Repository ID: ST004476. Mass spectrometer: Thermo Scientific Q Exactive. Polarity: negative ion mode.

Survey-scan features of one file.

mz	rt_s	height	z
193.024	598	8.9e4	-
527.961	598	5.7e4	-
105.955	599	8.3e4	-
135.045	600	1.1e5	-
119.077	600	2.5e5	-
294.993	600	1.1e5	-
120.035	601	4.4e5	-
338.066	601	1.6e5	1
322.045	602	7.9e4	-
274.141	602	4.8e4	-
118.993	604	2.1e5	-
156.998	604	1.2e5	-
206.967	604	9.6e4	-
76.970	605	6.4e4	-
132.868	606	6.1e4	-
289.033	607	2.0e5	1
118.993	611	2.2e5	-
362.051	611	1.7e5	-
425.081	612	1.7e5	-
402.995	612	2.6e5	1
96.976	614	1.1e5	-
140.964	614	7.9e4	-
143.991	614	1.7e5	-
235.953	615	3.5e5	-
119.077	615	2.3e5	-
289.115	615	7.9e4	-
141.071	615	7.7e4	-
207.945	615	5.3e4	-
162.960	616	9.8e4	-
100.986	616	6.2e4	-
145.971	616	5.2e4	-
278.000	617	1.1e5	-
181.009	618	1.7e5	-
154.947	618	4.7e4	-
204.970	618	8.6e4	-
144.975	618	6.1e4	-
196.994	618	5.7e4	-
101.981	619	8.7e4	-
188.939	619	5.7e4	-
156.998	620	1.2e5	-
200.023	620	5.4e4	-
148.952	620	4.9e4	-
172.958	621	1.7e5	-
95.980	621	7.9e4	-
82.030	622	3.5e5	-
157.976	623	7.0e4	-
211.001	623	2.2e5	-
260.976	623	9.3e4	-
181.947	624	2.1e5	-
294.993	625	1.3e5	-
298.931	625	6.7e4	-
148.952	625	4.7e4	-
336.887	626	1.1e5	-
604.070	626	4.9e4	-
434.864	626	7.0e4	-
186.965	626	5.5e4	-
274.872	626	5.4e4	-
97.000	627	2.8e5	-
196.976	627	7.8e4	-
252.924	627	4.9e4	-
271.022	628	7.7e4	-
284.911	628	6.2e4	-
532.841	628	5.9e4	-
454.838	628	5.0e4	-
197.895	628	1.2e5	-
141.071	628	6.1e4	-
314.880	629	5.3e4	-
96.939	629	2.9e5	-
282.962	629	1.6e5	-
380.939	629	6.1e4	-
296.982	629	5.8e4	-
579.027	630	2.5e5	1
118.993	630	2.4e5	-
178.884	630	4.6e4	-
119.077	631	2.6e5	-
194.900	631	5.5e4	-
166.994	632	8.4e4	-
289.010	632	7.9e4	-
208.932	632	4.8e4	-
126.905	632	3.1e5	-
106.041	633	1.7e5	-
158.925	633	1.6e5	-
454.976	633	1.1e5	-
252.992	633	7.3e4	-
603.965	633	4.2e5	1
293.486	633	3.2e5	2
356.999	633	2.8e5	1
263.475	633	1.8e5	-
701.942	633	1.4e5	-
587.979	633	1.2e5	1
135.045	633	1.1e5	-
527.970	634	7.4e4	-
148.952	634	5.1e4	-
294.484	634	4.7e4	-
140.012	635	2.9e5	-
96.958	635	1.1e5	-
126.905	636	3.5e5	-
312.464	636	1.5e5	-
178.940	636	5.1e4	-
254.959	636	4.8e4	-
158.925	636	2.1e5	-
311.169	636	7.0e4	-
238.981	636	5.3e4	-
119.017	637	4.6e5	-
117.004	637	6.9e4	-
82.030	638	3.2e5	-
114.936	639	2.4e5	-
80.963	639	1.6e5	-
402.011	640	6.3e4	-
97.974	641	1.6e5	-
275.006	641	6.3e4	-
158.925	642	2.3e5	-
119.017	642	4.2e5	-
118.993	642	2.5e5	-
135.045	642	1.1e5	-
122.025	642	6.3e4	-
586.854	643	2.2e5	-
468.955	643	2.1e5	1
684.831	643	8.1e4	-
194.860	643	5.5e4	-
126.905	643	3.3e5	-
121.039	643	2.8e5	-
119.077	643	2.5e5	-
78.937	643	1.4e5	-
138.980	643	1.3e5	-
294.927	643	9.0e4	-
195.034	643	6.2e4	-
140.964	643	4.9e4	-
82.030	645	3.2e5	-
118.993	646	2.2e5	-
610.800	646	1.9e5	-
78.936	646	1.4e5	-
135.045	646	1.0e5	-
126.905	646	3.2e5	-
706.813	647	5.2e4	-
194.937	648	1.6e5	-
392.905	648	5.5e4	-
96.940	649	3.8e5	-
121.039	649	2.3e5	-
171.139	649	1.9e5	-
78.981	649	1.5e5	-
414.846	649	1.1e5	-
644.907	649	6.4e4	-
141.071	649	6.4e4	-
126.905	649	3.7e5	-
119.076	649	2.3e5	-
106.024	649	4.8e4	-
78.936	650	1.3e5	-
166.016	650	6.2e4	-
512.822	650	2.5e5	-
608.836	650	1.0e5	-
140.964	650	6.9e4	-
269.212	650	5.1e4	-
114.936	652	3.1e5	-
205.160	653	6.8e4	-
122.025	653	8.0e4	-
278.949	653	7.2e4	-
194.859	655	5.4e4	-
148.952	657	5.7e4	-
412.882	658	3.0e5	-
334.880	658	2.0e5	-
510.859	658	1.8e5	-
135.045	658	1.0e5	-
432.856	658	1.0e5	-
236.903	658	8.6e4	-
352.890	658	1.1e5	-
140.963	659	6.4e4	-
157.123	660	3.6e5	-
118.994	661	2.4e5	-
105.955	661	8.6e4	-
119.077	662	2.7e5	-
78.981	662	1.0e5	-
227.202	662	9.1e4	-
106.024	662	4.7e4	-
195.034	662	4.6e4	-
442.017	663	1.1e5	-
387.117	663	5.8e4	-
114.936	664	3.3e5	-
126.905	665	3.0e5	-
119.018	666	4.4e5	-
122.025	666	7.6e4	-
78.982	668	6.8e4	-
98.974	669	4.3e5	-
96.938	671	1.9e5	-
402.995	672	1.2e5	-
97.000	672	4.3e5	-
122.025	674	8.1e4	-
97.001	675	3.9e5	-
140.964	675	6.3e4	-
475.989	676	1.3e5	-
240.977	676	9.1e4	-
280.035	677	3.8e5	1
573.966	677	7.2e4	-
97.000	677	4.3e5	-
118.993	678	2.4e5	-
122.985	678	6.2e4	-
98.974	679	3.6e5	-
182.989	679	4.9e4	-
243.083	681	1.9e5	-
378.013	681	1.3e5	-
119.077	681	2.3e5	-
122.025	681	7.2e4	-
325.184	681	5.4e4	-
96.961	682	3.9e5	-
96.939	683	3.3e5	-
118.993	684	2.2e5	-
140.963	684	6.7e4	-
118.994	685	1.9e5	-
96.961	686	3.6e5	-
98.974	687	2.9e5	-
126.905	688	2.5e5	-
119.077	688	2.4e5	-
96.961	691	3.2e5	-
148.952	691	4.9e4	-
158.127	691	4.8e4	-
98.974	693	2.5e5	-
118.993	695	2.4e5	-
96.939	696	2.8e5	-
78.936	696	4.7e4	-
97.000	698	2.5e5	-
119.077	699	2.4e5	-
141.070	699	7.2e4	-
126.905	702	2.2e5	-
96.939	702	2.5e5	-
118.993	702	2.4e5	-
256.236	702	1.6e5	-
135.045	702	1.1e5	-
334.528	703	6.8e4	-
335.024	703	4.6e4	-
105.955	704	9.1e4	-
670.062	704	6.8e4	-
97.001	705	2.2e5	-
334.026	705	2.7e5	-
118.993	706	2.1e5	-
742.068	706	2.7e5	1
122.025	706	8.0e4	-
182.989	706	5.1e4	-
669.059	707	2.4e5	-
709.122	707	1.4e5	-
423.030	707	1.2e5	-
306.067	707	1.1e5	-
668.068	707	1.1e5	-
132.868	707	8.8e4	-
633.127	707	5.4e4	-
807.098	707	4.5e4	-
98.974	708	1.9e5	-
140.964	708	7.1e4	-
134.865	708	5.9e4	-
306.071	708	4.7e4	-
171.958	708	4.5e4	-
96.960	708	2.1e5	-
148.952	709	5.2e4	-
126.905	709	2.1e5	-
119.076	710	2.4e5	-
96.960	712	2.1e5	-
118.994	712	1.6e5	-
97.000	713	2.1e5	-
122.025	713	6.4e4	-
96.960	714	2.2e5	-
481.977	715	4.9e4	-
119.076	715	2.1e5	-
97.000	715	1.9e5	-
96.960	717	2.6e5	-
126.905	719	2.4e5	-
118.994	719	2.0e5	-
96.939	721	2.0e5	-
140.963	721	7.2e4	-
126.905	722	2.7e5	-
118.993	722	2.3e5	-
98.974	722	1.6e5	-
97.000	724	1.9e5	-
105.955	724	7.4e4	-
98.974	725	1.6e5	-
141.071	725	7.3e4	-
119.077	726	2.4e5	-
106.024	726	4.8e4	-
96.960	727	3.1e5	-
96.960	728	3.1e5	-
135.045	729	1.1e5	-
96.960	729	3.2e5	-
119.077	729	2.4e5	1
122.025	730	6.8e4	-
118.993	735	2.1e5	-
96.939	735	1.7e5	-
97.000	735	1.4e5	-
96.960	736	2.8e5	-
122.025	736	7.4e4	-
98.974	737	1.5e5	-
126.905	737	2.7e5	-
141.071	739	7.3e4	-
118.993	742	2.7e5	1
96.939	742	1.8e5	-
145.042	742	4.8e4	-
96.960	743	2.2e5	-
521.983	743	1.1e5	-
97.000	743	1.8e5	-
265.057	743	1.4e5	-
442.017	743	8.0e4	-
146.095	743	5.0e4	-
243.075	744	1.1e5	-
141.071	744	7.8e4	-
227.101	744	6.4e4	-
96.960	744	2.7e5	-
96.939	744	1.6e5	-
140.964	744	6.9e4	-
135.045	746	9.8e4	-
145.154	746	5.1e4	-
122.025	747	7.4e4	-
535.084	749	2.4e5	2
98.974	749	1.5e5	-
118.993	750	2.7e5	-
135.045	750	1.5e5	1
119.077	751	2.2e5	-
97.001	751	1.4e5	-
141.071	751	7.0e4	-
96.960	752	2.6e5	-
126.905	753	2.3e5	-
202.029	754	5.6e4	-
119.077	755	2.6e5	-
97.000	755	1.6e5	-
202.026	755	1.1e5	-
141.070	755	8.2e4	-
106.024	755	5.6e4	-
532.841	755	7.0e4	-
98.974	756	1.4e5	-
203.023	756	1.2e5	-
314.946	756	5.6e4	-
135.045	757	9.6e4	-
122.025	757	8.4e4	-
140.963	757	8.2e4	-
118.993	758	3.2e5	-
119.076	759	3.3e5	-
141.070	759	8.8e4	-
96.960	759	2.7e5	-
105.955	759	8.5e4	-
144.045	759	5.2e4	-
122.025	760	8.0e4	-
96.939	761	1.5e5	-
140.964	761	8.1e4	-
96.960	762	2.8e5	-
126.905	762	2.8e5	-
117.075	762	2.7e5	-
97.001	762	1.5e5	-
191.056	762	1.4e5	-
181.062	762	1.2e5	-
346.260	762	9.5e4	-
141.071	762	8.5e4	-
352.213	762	6.2e4	-
389.291	762	5.7e4	-
143.991	762	4.5e4	-
122.025	763	9.4e4	-
157.976	763	4.6e4	-
135.045	764	1.3e5	-
181.014	764	5.3e4	-
118.993	765	2.5e5	-
122.025	765	7.8e4	-
146.966	767	2.1e5	-
119.076	768	2.7e5	1
118.993	768	2.6e5	-
235.953	768	1.9e5	-
336.887	768	1.8e5	-
97.000	768	1.4e5	-
198.918	768	1.0e5	-
165.019	768	9.6e4	-
434.864	768	9.5e4	-
105.955	768	9.0e4	-
301.906	768	4.7e4	-
119.077	769	3.1e5	1
106.025	769	5.9e4	-
130.135	770	6.3e4	-
158.082	770	6.2e4	-
116.112	770	4.6e4	-
174.992	771	1.1e5	-
108.046	773	1.6e5	-
161.045	773	1.5e5	-
122.025	773	1.1e5	-
224.165	773	1.0e5	-
129.019	773	9.9e4	-
123.056	773	9.0e4	-
165.078	773	6.0e4	-
171.077	773	1.1e5	-
185.093	773	8.5e4	-
221.066	773	8.3e4	-
238.093	773	6.3e4	-
314.905	774	4.0e5	-
96.960	774	3.8e5	-
138.971	774	9.1e4	-
260.976	774	8.1e4	-
110.036	774	6.2e4	-
115.004	774	4.6e5	1
147.030	774	2.3e5	-
96.976	776	7.4e4	-
119.077	777	3.3e5	-
97.000	777	1.7e5	-
222.098	777	4.1e5	-
181.062	777	1.9e5	-
92.011	777	1.2e5	-
177.040	777	1.1e5	-
235.181	777	1.1e5	-
120.067	777	1.1e5	-
